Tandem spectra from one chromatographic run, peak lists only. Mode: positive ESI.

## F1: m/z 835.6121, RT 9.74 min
│ m/e │ Relative │
│ 835.615 │ 28 │
│ 539.398 │ 11 │
│ 538.399 │ 29 │
│ 537.396 │ 100 │
│ 471.367 │ 10 │
│ 323.181 │ 15 │
│ 322.204 │ 8 │
│ 322.057 │ 9 │
│ 321.236 │ 12 │
│ 321.204 │ 11 │
│ 319.224 │ 12 │
│ 319.190 │ 12 │
│ 317.207 │ 8 │
│ 87.045 │ 10 │

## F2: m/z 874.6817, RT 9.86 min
│ m/e │ Relative │
│ 634.374 │ 14 │
│ 538.398 │ 52 │
│ 537.394 │ 100 │
│ 523.527 │ 15 │
│ 361.322 │ 16 │
│ 361.273 │ 20 │
│ 297.371 │ 13 │
│ 283.259 │ 13 │
│ 146.107 │ 16 │
│ 133.111 │ 13 │
│ 125.131 │ 13 │
│ 125.096 │ 13 │
│ 111.114 │ 12 │
│ 87.045 │ 12 │

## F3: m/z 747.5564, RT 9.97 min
│ m/e │ Relative │
│ 747.556 │ 100 │
│ 745.721 │ 8 │
│ 745.577 │ 9 │
│ 745.544 │ 9 │
│ 701.226 │ 8 │
│ 605.534 │ 9 │
│ 559.501 │ 8 │
│ 537.402 │ 9 │
│ 421.274 │ 9 │
│ 298.002 │ 9 │
│ 297.111 │ 9 │
│ 184.075 │ 19 │
│ 113.065 │ 8 │
│ 99.080 │ 11 │

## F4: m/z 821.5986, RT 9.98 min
│ m/e │ Relative │
│ 821.595 │ 100 │
│ 819.595 │ 12 │
│ 573.403 │ 10 │
│ 537.407 │ 24 │
│ 521.185 │ 12 │
│ 431.038 │ 10 │
│ 399.238 │ 10 │
│ 375.336 │ 11 │
│ 370.054 │ 10 │
│ 185.083 │ 10 │
│ 183.211 │ 11 │
│ 133.087 │ 11 │
│ 115.074 │ 10 │
│ 87.049 │ 10 │

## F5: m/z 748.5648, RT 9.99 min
│ m/e │ Relative │
│ 748.567 │ 100 │
│ 746.846 │ 23 │
│ 715.444 │ 27 │
│ 711.382 │ 33 │
│ 641.416 │ 21 │
│ 537.425 │ 24 │
│ 528.206 │ 20 │
│ 495.223 │ 21 │
│ 493.199 │ 24 │
│ 333.274 │ 30 │
│ 284.815 │ 22 │
│ 178.113 │ 23 │
│ 154.975 │ 21 │
│ 99.080 │ 22 │

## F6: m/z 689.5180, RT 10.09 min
│ m/e │ Relative │
│ 689.519 │ 100 │
│ 687.537 │ 10 │
│ 557.206 │ 12 │
│ 495.369 │ 11 │
│ 432.933 │ 10 │
│ 422.230 │ 11 │
│ 408.257 │ 15 │
│ 377.305 │ 13 │
│ 322.690 │ 10 │
│ 302.139 │ 11 │
│ 240.182 │ 12 │
│ 163.943 │ 13 │
│ 161.082 │ 12 │
│ 96.925 │ 11 │

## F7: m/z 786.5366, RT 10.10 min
│ m/e │ Relative │
│ 786.536 │ 18 │
│ 784.584 │ 33 │
│ 782.561 │ 16 │
│ 628.376 │ 15 │
│ 438.035 │ 15 │
│ 389.250 │ 16 │
│ 273.194 │ 16 │
│ 244.162 │ 22 │
│ 231.158 │ 16 │
│ 215.143 │ 39 │
│ 186.123 │ 25 │
│ 184.074 │ 100 │
│ 124.087 │ 27 │
│ 117.094 │ 40 │

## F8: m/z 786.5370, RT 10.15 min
│ m/e │ Relative │
│ 786.536 │ 21 │
│ 784.595 │ 21 │
│ 784.556 │ 18 │
│ 782.875 │ 21 │
│ 663.473 │ 18 │
│ 545.377 │ 15 │
│ 400.731 │ 19 │
│ 361.212 │ 20 │
│ 244.167 │ 39 │
│ 186.124 │ 24 │
│ 185.083 │ 15 │
│ 184.075 │ 100 │
│ 137.166 │ 16 │
│ 124.088 │ 19 │

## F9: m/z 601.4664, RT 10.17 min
│ m/e │ Relative │
│ 601.467 │ 100 │
│ 599.413 │ 10 │
│ 556.521 │ 9 │
│ 435.344 │ 9 │
│ 433.368 │ 17 │
│ 431.347 │ 9 │
│ 375.322 │ 9 │
│ 333.277 │ 10 │
│ 331.172 │ 9 │
│ 293.218 │ 9 │
│ 242.281 │ 9 │
│ 124.088 │ 17 │
│ 109.102 │ 9 │
│ 96.865 │ 9 │

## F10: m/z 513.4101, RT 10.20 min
│ m/e │ Relative │
│ 513.411 │ 100 │
│ 511.261 │ 12 │
│ 449.281 │ 13 │
│ 427.215 │ 12 │
│ 426.802 │ 12 │
│ 413.259 │ 15 │
│ 361.310 │ 12 │
│ 332.222 │ 12 │
│ 267.162 │ 14 │
│ 246.139 │ 12 │
│ 190.906 │ 13 │
│ 177.137 │ 11 │
│ 165.051 │ 12 │
│ 128.086 │ 12 │

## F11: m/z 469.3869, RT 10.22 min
│ m/e │ Relative │
│ 469.387 │ 100 │
│ 467.526 │ 9 │
│ 415.432 │ 10 │
│ 399.169 │ 8 │
│ 318.795 │ 9 │
│ 269.118 │ 9 │
│ 240.887 │ 9 │
│ 195.137 │ 8 │
│ 184.895 │ 8 │
│ 168.109 │ 8 │
│ 161.129 │ 9 │
│ 159.102 │ 9 │
│ 133.074 │ 10 │
│ 81.067 │ 8 │

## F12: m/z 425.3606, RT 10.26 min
│ m/e │ Relative │
│ 425.358 │ 100 │
│ 423.181 │ 13 │
│ 422.343 │ 12 │
│ 364.369 │ 11 │
│ 306.281 │ 13 │
│ 237.153 │ 11 │
│ 237.110 │ 11 │
│ 203.063 │ 11 │
│ 164.931 │ 12 │
│ 157.102 │ 15 │
│ 133.106 │ 11 │
│ 133.088 │ 12 │
│ 123.074 │ 12 │
│ 109.099 │ 11 │

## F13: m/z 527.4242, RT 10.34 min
│ m/e │ Relative │
│ 527.425 │ 100 │
│ 525.396 │ 13 │
│ 525.279 │ 12 │
│ 385.260 │ 9 │
│ 360.154 │ 12 │
│ 341.120 │ 10 │
│ 316.198 │ 9 │
│ 249.147 │ 18 │
│ 242.853 │ 9 │
│ 241.078 │ 9 │
│ 204.107 │ 8 │
│ 199.069 │ 10 │
│ 191.071 │ 9 │
│ 175.037 │ 16 │

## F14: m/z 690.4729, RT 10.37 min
│ m/e │ Relative │
│ 688.478 │ 26 │
│ 688.436 │ 27 │
│ 687.533 │ 17 │
│ 687.442 │ 100 │
│ 686.437 │ 78 │
│ 361.302 │ 15 │
│ 358.862 │ 16 │
│ 320.084 │ 15 │
│ 290.129 │ 15 │
│ 280.200 │ 15 │
│ 254.780 │ 17 │
│ 234.747 │ 14 │
│ 177.121 │ 16 │
│ 157.121 │ 14 │

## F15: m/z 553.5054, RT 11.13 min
│ m/e │ Relative │
│ 553.498 │ 42 │
│ 551.747 │ 100 │
│ 551.472 │ 16 │
│ 550.741 │ 83 │
│ 314.254 │ 14 │
│ 313.314 │ 15 │
│ 313.246 │ 77 │
│ 313.203 │ 13 │
│ 312.232 │ 15 │
│ 281.094 │ 12 │
│ 263.254 │ 15 │
│ 167.804 │ 12 │
│ 117.090 │ 12 │
│ 107.987 │ 11 │

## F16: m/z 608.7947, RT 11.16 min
│ m/e │ Relative │
│ 521.590 │ 59 │
│ 520.690 │ 100 │
│ 441.432 │ 59 │
│ 441.343 │ 63 │
│ 385.332 │ 59 │
│ 377.242 │ 61 │
│ 361.343 │ 64 │
│ 306.160 │ 66 │
│ 299.363 │ 100 │
│ 289.199 │ 59 │
│ 205.201 │ 59 │
│ 133.033 │ 61 │
│ 107.989 │ 63 │
│ 106.062 │ 59 │

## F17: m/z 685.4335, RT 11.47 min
│ m/e │ Relative │
│ 685.433 │ 100 │
│ 683.632 │ 13 │
│ 683.428 │ 17 │
│ 507.384 │ 9 │
│ 495.269 │ 10 │
│ 447.798 │ 9 │
│ 371.170 │ 10 │
│ 344.964 │ 9 │
│ 278.963 │ 9 │
│ 226.982 │ 11 │
│ 206.888 │ 9 │
│ 157.122 │ 9 │
│ 97.082 │ 10 │
│ 85.076 │ 8 │

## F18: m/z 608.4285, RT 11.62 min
│ m/e │ Relative │
│ 606.434 │ 22 │
│ 606.391 │ 19 │
│ 605.516 │ 22 │
│ 520.583 │ 21 │
│ 449.216 │ 17 │
│ 407.266 │ 17 │
│ 360.840 │ 21 │
│ 308.870 │ 18 │
│ 282.312 │ 100 │
│ 248.159 │ 18 │
│ 246.116 │ 24 │
│ 157.107 │ 22 │
│ 132.913 │ 17 │
│ 117.091 │ 48 │

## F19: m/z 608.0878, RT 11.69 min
│ m/e │ Relative │
│ 521.868 │ 45 │
│ 521.581 │ 52 │
│ 482.546 │ 50 │
│ 389.247 │ 70 │
│ 374.920 │ 45 │
│ 372.991 │ 44 │
│ 331.138 │ 44 │
│ 282.354 │ 43 │
│ 282.314 │ 100 │
│ 273.183 │ 43 │
│ 233.170 │ 48 │
│ 186.124 │ 52 │
│ 157.102 │ 52 │
│ 117.093 │ 48 │

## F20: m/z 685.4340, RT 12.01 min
│ m/e │ Relative │
│ 685.432 │ 100 │
│ 683.445 │ 31 │
│ 681.458 │ 15 │
│ 512.200 │ 17 │
│ 390.322 │ 16 │
│ 371.166 │ 21 │
│ 368.837 │ 15 │
│ 343.209 │ 18 │
│ 295.045 │ 19 │
│ 277.110 │ 15 │
│ 272.936 │ 17 │
│ 246.088 │ 16 │
│ 133.088 │ 19 │
│ 124.106 │ 18 │

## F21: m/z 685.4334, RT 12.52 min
│ m/e │ Relative │
│ 685.431 │ 100 │
│ 632.608 │ 11 │
│ 413.008 │ 13 │
│ 359.024 │ 12 │
│ 357.199 │ 12 │
│ 332.152 │ 10 │
│ 319.203 │ 11 │
│ 289.114 │ 11 │
│ 251.031 │ 10 │
│ 225.041 │ 16 │
│ 207.097 │ 10 │
│ 206.999 │ 11 │
│ 199.072 │ 10 │
│ 95.063 │ 13 │

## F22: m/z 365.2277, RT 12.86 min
│ m/e │ Relative │
│ 363.278 │ 79 │
│ 363.157 │ 83 │
│ 323.151 │ 80 │
│ 307.222 │ 88 │
│ 251.139 │ 86 │
│ 201.163 │ 88 │
│ 198.863 │ 86 │
│ 184.886 │ 95 │
│ 173.014 │ 100 │
│ 161.103 │ 86 │
│ 109.101 │ 86 │
│ 105.075 │ 80 │
│ 91.983 │ 85 │
│ 82.944 │ 95 │

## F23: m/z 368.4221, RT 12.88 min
│ m/e │ Relative │
│ 368.421 │ 100 │
│ 325.329 │ 19 │
│ 325.141 │ 10 │
│ 324.321 │ 22 │
│ 311.137 │ 12 │
│ 277.174 │ 14 │
│ 231.099 │ 11 │
│ 201.007 │ 10 │
│ 179.104 │ 12 │
│ 158.102 │ 11 │
│ 133.101 │ 19 │
│ 120.983 │ 12 │
│ 105.067 │ 14 │
│ 82.947 │ 13 │

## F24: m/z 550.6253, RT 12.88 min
│ m/e │ Relative │
│ 550.624 │ 100 │
│ 506.231 │ 8 │
│ 448.065 │ 8 │
│ 351.308 │ 10 │
│ 277.065 │ 10 │
│ 248.209 │ 8 │
│ 217.076 │ 7 │
│ 205.157 │ 10 │
│ 177.059 │ 8 │
│ 173.041 │ 8 │
│ 142.954 │ 8 │
│ 123.087 │ 13 │
│ 107.047 │ 8 │
│ 89.048 │ 8 │

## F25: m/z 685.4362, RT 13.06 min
│ m/e │ Relative │
│ 685.435 │ 100 │
│ 683.567 │ 12 │
│ 683.439 │ 11 │
│ 619.530 │ 13 │
│ 411.104 │ 10 │
│ 333.056 │ 10 │
│ 317.023 │ 11 │
│ 279.010 │ 15 │
│ 251.126 │ 17 │
│ 171.027 │ 13 │
│ 165.929 │ 11 │
│ 162.997 │ 15 │
│ 158.965 │ 10 │
│ 129.103 │ 10 │

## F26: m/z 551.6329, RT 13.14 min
│ m/e │ Relative │
│ 551.632 │ 100 │
│ 431.962 │ 20 │
│ 418.895 │ 21 │
│ 373.242 │ 21 │
│ 359.213 │ 20 │
│ 349.250 │ 21 │
│ 271.000 │ 20 │
│ 218.145 │ 20 │
│ 217.093 │ 28 │
│ 203.146 │ 22 │
│ 184.889 │ 24 │
│ 165.011 │ 23 │
│ 155.103 │ 21 │
│ 80.951 │ 25 │

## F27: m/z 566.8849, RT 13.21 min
│ m/e │ Relative │
│ 429.305 │ 13 │
│ 385.949 │ 13 │
│ 381.960 │ 11 │
│ 365.145 │ 12 │
│ 346.751 │ 12 │
│ 245.998 │ 18 │
│ 227.950 │ 15 │
│ 226.950 │ 100 │
│ 184.886 │ 13 │
│ 158.963 │ 62 │
│ 116.989 │ 15 │
│ 106.948 │ 13 │
│ 90.977 │ 11 │
│ 89.059 │ 12 │

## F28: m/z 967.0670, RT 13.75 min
│ m/e │ Relative │
│ 924.010 │ 13 │
│ 923.014 │ 39 │
│ 922.011 │ 100 │
│ 843.793 │ 7 │
│ 822.935 │ 6 │
│ 725.455 │ 8 │
│ 676.956 │ 7 │
│ 643.892 │ 7 │
│ 560.781 │ 6 │
│ 305.895 │ 6 │
│ 290.924 │ 7 │
│ 278.900 │ 7 │
│ 167.085 │ 9 │
│ 80.949 │ 6 │

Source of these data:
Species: Mus musculus
Acquired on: maXis
Extract: ethanol-water (9:1)
Genotype: specific pathogen free
Health: healthy
Method: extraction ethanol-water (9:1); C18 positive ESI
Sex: female
Project: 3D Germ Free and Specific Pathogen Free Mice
